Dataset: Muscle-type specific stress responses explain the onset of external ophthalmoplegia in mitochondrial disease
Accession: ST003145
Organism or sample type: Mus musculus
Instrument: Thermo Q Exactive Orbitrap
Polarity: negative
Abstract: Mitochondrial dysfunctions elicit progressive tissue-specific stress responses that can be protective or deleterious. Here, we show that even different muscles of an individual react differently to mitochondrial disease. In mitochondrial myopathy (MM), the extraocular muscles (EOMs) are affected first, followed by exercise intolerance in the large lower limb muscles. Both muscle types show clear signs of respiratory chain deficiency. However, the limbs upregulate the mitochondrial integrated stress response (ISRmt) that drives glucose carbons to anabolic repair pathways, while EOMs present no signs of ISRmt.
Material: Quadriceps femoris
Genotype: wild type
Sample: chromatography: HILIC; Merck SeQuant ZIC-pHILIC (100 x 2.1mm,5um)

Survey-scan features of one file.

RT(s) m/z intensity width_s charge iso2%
427 189.041 7.5e5 13 - -
427 410.994 2.5e5 7 - -
429 191.020 2.2e6 65 - -
429 163.061 1.5e6 19 - -
429 157.013 6.2e5 17 - -
430 289.056 2.0e6 19 - -
431 305.030 2.8e6 17 - -
431 573.111 6.9e5 15 - -
431 389.012 5.6e5 20 - -
432 129.019 1.2e6 62 - -
432 367.030 7.4e5 15 - -
432 345.022 7.0e5 16 - -
432 227.202 4.4e5 82 - -
433 404.986 4.0e5 20 - -
434 60.981 8.5e6 15 - -
435 61.006 8.7e6 8 - -
435 157.123 5.4e5 19 - -
437 139.976 3.3e6 13 - -
438 185.022 2.8e5 8 - -
438 91.668 1.7e5 28 - -
439 155.012 7.6e5 12 - -
440 116.960 3.7e6 15 - -
440 75.009 2.3e6 13 - -
440 135.066 2.9e5 14 - -
441 289.141 3.0e5 14 - -
441 140.979 2.6e5 8 - -
441 221.059 2.4e5 11 - -
441 260.880 2.1e5 8 - -
442 60.988 1.4e6 6 - -
442 138.942 1.3e6 49 - -
442 143.108 3.6e5 77 - -
442 101.025 2.4e5 12 - -
444 61.006 8.3e6 5 - -
444 182.931 1.7e6 48 - -
444 121.030 9.2e5 84 - -
444 129.019 8.6e5 8 - -
445 161.958 3.2e5 23 - -
446 61.006 8.6e6 6 - -
446 282.888 3.7e5 15 - -
447 155.046 5.9e5 9 - -
447 136.040 5.8e5 12 - -
447 102.057 2.0e5 8 - -
447 117.020 1.6e5 12 - -
448 225.065 4.9e5 10 - -
448 180.034 3.0e5 13 - -
449 241.038 1.2e6 16 1 -
449 89.028 5.0e5 14 - -
451 116.960 5.4e6 8 - -
451 137.036 7.0e5 12 - -
452 203.083 5.1e6 14 1 -
452 340.995 2.7e5 8 - -
453 60.007 5.3e5 41 - -
453 222.885 3.6e5 46 - -
453 260.880 3.3e5 6 - -
454 199.038 5.3e6 12 1 -
454 236.994 4.7e5 12 - -
454 59.996 4.5e5 22 - -
454 61.056 4.3e5 21 - -
454 61.031 3.7e5 13 - -
454 103.041 3.6e5 22 - -
455 61.997 1.2e6 8 - -
456 139.976 5.5e6 6 - -
456 60.011 4.0e5 7 - -
458 116.960 6.2e6 7 - -
459 222.098 1.4e6 19 - -
459 274.081 4.6e5 11 - -
460 200.942 4.6e5 45 - -
462 289.141 2.2e5 15 - -
463 95.986 4.9e6 23 - -
463 163.061 4.3e6 11 1 -
465 220.887 2.0e6 56 - -
465 161.953 2.3e5 6 - -
466 276.854 4.8e5 50 - -
467 171.066 4.6e5 12 - -
468 61.005 8.7e6 11 - -
468 71.014 8.5e5 27 - -
469 175.073 5.2e5 11 - -
469 244.948 4.7e5 13 - -
469 420.800 3.6e5 25 - -
471 188.982 1.2e6 13 - -
471 280.034 4.4e5 12 - -
471 243.082 3.1e5 8 - -
471 110.036 2.6e5 13 - -
472 95.986 6.0e6 11 - -
472 288.938 2.7e5 11 - -
473 250.982 7.0e5 11 - -
473 326.894 4.2e5 7 - -
474 60.980 8.4e6 5 - -
474 242.078 2.2e6 12 - -
475 61.006 8.8e6 8 - -
475 59.014 2.7e6 13 - -
475 152.996 5.8e5 12 - -
476 115.004 3.0e6 20 - -
476 155.012 1.2e6 11 - -
476 102.057 3.4e5 19 - -
478 61.044 8.1e5 8 - -
478 320.844 6.4e5 43 - -
478 358.799 2.2e5 9 - -
480 262.904 2.0e5 9 - -
481 93.046 5.1e5 12 - -
482 187.098 1.5e6 11 - -
482 243.062 6.2e5 12 - -
482 144.976 3.6e5 14 - -
482 89.003 3.0e5 12 - -
482 160.953 2.8e5 5 - -
483 89.022 4.5e5 9 - -
485 96.970 3.5e5 85 - -
485 101.061 3.0e5 21 - -
485 91.668 1.9e5 11 - -
486 95.986 7.0e6 11 - -
488 200.909 1.8e5 9 - -
489 105.020 1.4e6 13 - -
489 179.056 3.4e5 12 - -
490 143.046 9.0e5 7 - -
490 218.914 2.3e5 13 - -
492 61.006 8.8e6 6 - -
492 60.981 4.8e6 6 - -
492 128.072 2.6e5 6 - -
493 95.986 7.8e6 7 - -
493 233.078 2.1e6 11 - -
493 213.078 2.1e5 11 - -
494 376.119 3.1e5 8 - -
495 60.980 8.6e6 19 - -
495 89.028 3.4e5 5 - -
496 61.006 7.5e6 9 - -
496 60.989 1.4e6 20 - -
496 100.986 4.3e5 10 - -
496 162.954 2.5e5 27 - -
497 60.981 7.1e6 9 - -
497 129.019 4.3e5 7 - -
499 61.006 8.8e6 7 - -
499 60.980 2.7e6 9 - -
499 60.988 2.2e6 8 - -
499 60.021 5.1e5 60 - -
500 103.041 3.3e5 8 - -
500 358.800 2.9e5 15 - -
500 128.036 2.8e5 10 - -
500 172.926 2.6e5 22 - -
502 160.946 3.9e5 21 - -
502 59.997 3.5e5 13 - -
503 168.078 4.4e5 8 - -
506 60.981 6.6e6 7 - -
506 59.014 3.0e6 30 - -
506 85.030 3.4e5 36 - -
507 498.774 1.2e6 69 - -
507 168.007 5.1e5 28 - -
507 227.202 3.6e5 34 - -
507 700.688 2.6e5 13 - -
508 114.056 7.6e6 5 - -
508 117.963 4.0e5 36 - -
509 389.881 4.4e5 6 - -
509 218.914 3.9e5 21 - -
509 143.108 3.0e5 20 - -
511 61.006 8.7e6 7 - -
511 60.010 1.4e6 7 - -
511 115.060 7.2e5 8 - -
511 451.881 5.0e5 8 - -
513 151.061 1.3e6 14 - -
513 135.030 1.0e6 16 - -
513 237.865 6.2e5 67 - -
513 214.013 3.7e5 9 - -
513 238.865 3.4e5 59 - -
514 59.014 2.9e6 8 - -
514 736.645 6.7e5 41 - -
514 537.730 5.0e5 10 - -
514 74.968 2.7e5 7 - -
515 438.772 1.7e6 50 - -
515 538.728 9.9e5 49 - -
515 294.826 8.1e5 15 - -
516 216.916 2.1e6 79 - -
516 555.709 4.0e5 7 - -
516 576.685 3.8e5 10 - -
516 102.056 3.3e5 8 - -
517 200.904 2.4e6 77 - -
517 141.974 1.5e6 79 - -
517 119.002 1.1e6 88 - -
517 738.644 4.5e5 46 - -
517 242.895 4.1e5 69 - -
518 238.859 4.7e6 73 - -
518 436.774 4.5e6 65 1 -
518 474.730 1.1e6 46 - -
518 97.984 9.3e5 65 - -
518 638.687 6.8e5 37 - -
520 292.828 2.4e6 71 - -
520 177.932 1.4e6 80 - -
520 80.917 5.2e5 12 - -
520 262.904 4.7e5 67 - -
521 376.772 8.1e5 41 - -
521 676.644 5.0e5 27 - -
521 486.751 5.0e5 19 - -
521 78.919 4.8e5 12 - -
521 798.646 3.3e5 19 - -
521 299.865 2.6e5 16 - -
522 254.872 1.8e6 66 - -
522 360.862 6.3e5 53 - -
522 476.728 5.2e5 15 - -
522 712.601 4.8e5 41 - -
522 91.669 2.4e5 33 - -
523 338.816 2.3e6 71 - -
523 118.958 1.7e6 83 - -
